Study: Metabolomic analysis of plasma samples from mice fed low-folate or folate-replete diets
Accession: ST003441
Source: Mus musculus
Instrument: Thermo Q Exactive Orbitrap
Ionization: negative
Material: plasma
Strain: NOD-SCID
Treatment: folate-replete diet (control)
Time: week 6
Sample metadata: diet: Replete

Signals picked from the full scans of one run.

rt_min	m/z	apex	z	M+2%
1.74	447.135	5.1e5	1	-
1.76	241.218	1.1e6	1	-
1.76	577.377	8.2e5	1	-
1.76	344.155	6.9e5	1	-
1.76	271.228	6.8e5	1	-
1.76	225.187	6.7e5	1	-
1.76	251.202	5.4e5	-	-
1.77	280.265	6.1e6	1	2
1.77	237.150	6.0e6	1	-
1.77	227.202	4.2e6	1	-
1.77	259.028	1.8e6	1	-
1.77	278.250	1.7e6	1	-
1.79	291.125	1.3e6	2	-
1.79	291.070	1.2e6	1	-
1.79	223.171	9.7e5	1	-
1.81	628.329	4.7e6	1	-
1.81	329.171	1.4e6	2	-
1.81	480.311	1.2e6	1	-
1.81	293.176	9.4e5	1	-
1.81	241.182	8.7e5	1	-
1.81	463.284	6.8e5	-	-
1.81	295.229	6.1e5	-	-
1.81	298.979	5.0e5	-	-
1.83	199.171	1.9e6	1	-
1.83	524.279	1.7e6	1	-
1.83	606.344	1.4e6	-	-
1.83	579.392	1.3e6	1	-
1.83	239.166	8.2e5	1	-
1.83	339.255	8.0e5	1	-
1.85	332.037	3.6e6	1	38
1.85	476.279	2.2e6	1	-
1.85	500.279	1.7e6	1	-
1.85	195.139	8.8e5	1	-
1.85	481.237	8.0e5	1	-
1.85	478.295	6.8e5	1	-
1.85	619.292	5.9e5	1	-
1.85	197.155	5.3e5	-	-
1.85	252.161	5.0e5	-	-
1.87	584.359	1.1e7	1	8
1.87	437.269	2.6e6	1	5
1.87	452.279	1.2e6	1	-
1.87	461.268	5.3e5	-	-
1.87	185.155	5.3e5	-	-
1.89	604.327	7.7e6	1	-
1.89	193.124	1.3e6	1	-
1.89	542.327	5.7e5	1	-
1.89	607.347	5.6e5	-	-
1.89	251.166	5.3e5	-	-
1.91	580.328	2.7e7	1	-
1.91	433.237	6.7e6	1	-
1.91	435.253	3.7e6	1	-
1.91	171.139	2.9e6	1	-
1.91	459.253	1.7e6	-	-
1.91	457.237	1.5e6	1	-
1.91	183.139	9.2e5	1	-
1.91	250.145	5.9e5	1	-
1.93	556.328	3.3e7	1	6
1.93	582.344	7.4e6	1	-
1.93	494.326	1.5e6	1	-
1.93	253.145	1.1e6	1	-
1.93	460.259	1.0e6	-	-
1.93	554.312	9.1e5	1	-
1.93	261.008	7.0e5	-	-
1.93	359.191	5.1e5	1	-
1.93	185.119	5.0e5	-	-
1.93	89.025	5.0e5	-	-
1.95	230.997	1.9e8	1	4
1.95	151.040	1.6e7	1	1
1.95	157.124	1.0e7	1	-
1.95	165.041	1.6e6	-	-
1.95	518.326	1.1e6	1	-
1.95	92.026	7.0e5	-	-
1.95	464.278	5.8e5	1	-
1.97	409.237	8.4e6	1	-
1.97	169.124	1.6e6	1	-
1.97	270.208	7.0e5	-	-
1.97	152.996	4.9e5	-	-
1.99	165.092	5.3e6	1	-
1.99	498.290	2.3e6	1	3
1.99	167.108	5.4e5	-	-
2.00	316.042	9.8e5	1	36
2.00	221.082	9.7e5	-	-
2.02	245.049	1.7e6	1	-
2.04	207.059	5.3e5	-	-
2.04	159.103	5.0e5	-	-
2.06	200.130	2.2e6	1	-
2.06	307.065	9.8e5	1	-
2.06	345.208	6.5e5	-	-
2.06	155.108	5.7e5	2	-
2.06	375.186	5.5e5	-	-
2.08	242.177	2.3e7	1	1
2.08	321.139	7.2e5	1	-
2.10	198.114	3.9e6	1	-
2.10	309.208	7.0e5	1	-
2.10	405.266	6.7e5	1	-
2.10	275.024	5.3e5	-	-
2.12	302.027	1.5e7	1	35
2.12	143.108	1.0e7	1	-
2.12	391.286	3.3e6	1	4
2.14	514.285	5.7e6	1	4
2.14	129.092	4.7e6	1	-
2.14	295.192	5.4e5	1	-
2.14	186.114	4.8e5	-	-
2.14	285.208	4.7e5	1	-
2.16	228.161	2.2e6	1	-
2.16	187.008	1.6e6	1	-
2.16	171.103	1.0e6	-	-
2.16	319.123	7.5e5	1	-
2.16	141.092	7.3e5	-	-
2.18	179.035	6.0e6	1	-
2.18	300.182	4.3e6	1	-
2.18	281.176	1.7e6	1	-
2.18	145.077	1.6e6	1	-
2.18	237.125	1.2e6	1	-
2.18	283.192	1.2e6	1	-
2.18	269.176	1.1e6	-	-
2.18	267.161	1.1e6	-	-
2.18	378.243	9.0e5	1	-
2.18	377.271	8.2e5	1	-
2.18	303.128	7.8e5	-	-
2.18	293.107	7.6e5	-	-
2.18	263.150	7.1e5	-	-
2.18	188.039	5.0e5	-	-
2.18	365.235	4.8e5	1	-
2.20	115.077	1.1e7	1	-
2.20	129.056	1.0e7	1	-
2.20	412.118	7.4e6	1	30
2.20	309.102	6.0e6	1	4
2.20	407.281	5.6e6	1	4
2.20	128.036	2.2e6	-	-
2.20	428.113	1.9e6	1	32
2.20	241.145	1.7e6	-	-
2.20	172.098	1.5e6	-	-
2.20	257.176	1.3e6	-	-
2.20	255.161	7.9e5	-	-
2.20	414.097	7.7e5	1	-
2.20	214.145	7.4e5	1	-
2.20	298.167	6.8e5	-	-
2.20	223.171	6.7e5	-	-
2.20	185.028	6.2e5	-	-
2.20	236.093	5.4e5	1	-
2.22	216.088	7.3e6	1	-
2.22	170.046	3.2e6	1	-
2.24	246.992	2.3e6	1	5
2.24	206.083	1.4e6	1	-
2.33	172.991	1.2e6	-	-
2.45	166.055	2.7e6	-	-
2.47	172.992	3.7e7	1	4
2.55	91.022	1.5e6	-	-
2.61	131.072	8.1e5	1	-
2.67	249.023	5.1e5	1	-
2.69	230.997	2.1e6	1	5
2.69	253.018	8.9e5	1	4
2.72	192.067	2.4e6	1	-
2.74	158.083	1.3e6	1	-
2.74	156.031	5.7e5	-	-
2.76	202.073	1.2e6	1	-
2.82	115.040	2.7e6	1	-
2.88	188.987	9.2e5	1	4
2.90	101.061	1.4e6	1	-
2.92	166.055	2.8e6	-	-
2.94	246.992	9.3e6	1	5
2.96	167.035	6.2e5	1	-
3.00	125.036	6.0e5	1	-
3.02	398.102	1.8e6	1	29
3.02	428.113	1.5e6	1	33
3.02	121.041	4.6e5	1	-
3.04	166.055	3.0e6	-	-
3.06	217.018	2.1e6	1	4
3.06	190.055	7.5e5	1	5
3.08	121.030	2.5e6	1	-
3.16	245.094	6.8e5	1	-
3.20	203.998	1.1e6	1	5
3.22	117.056	1.5e6	-	-
3.24	132.868	5.7e5	-	-
3.30	166.055	3.0e6	-	-
3.32	327.073	1.2e6	1	3
3.32	144.067	9.6e5	1	-
3.46	202.052	4.5e6	1	1
3.46	124.992	2.0e6	1	4
3.46	376.017	5.3e5	1	-
3.62	87.045	9.8e5	1	-
3.70	411.124	5.7e5	1	4
3.78	227.998	7.2e5	1	5
3.84	172.958	6.0e5	-	-
3.90	261.044	9.9e5	1	-
3.90	279.996	4.8e5	1	10
3.92	166.055	3.0e6	-	-
4.04	204.067	3.7e6	1	-
4.04	211.995	6.0e5	-	-
4.04	121.030	5.0e5	-	-
4.08	212.003	9.1e7	1	5
4.08	446.995	1.7e6	1	10
4.08	179.035	1.7e6	1	-
4.08	79.957	9.3e5	-	-
4.08	233.985	4.6e5	1	-
4.14	91.022	8.1e5	-	-
4.16	94.981	3.8e6	-	-
4.17	222.078	6.6e5	1	-
4.25	166.055	3.1e6	-	-
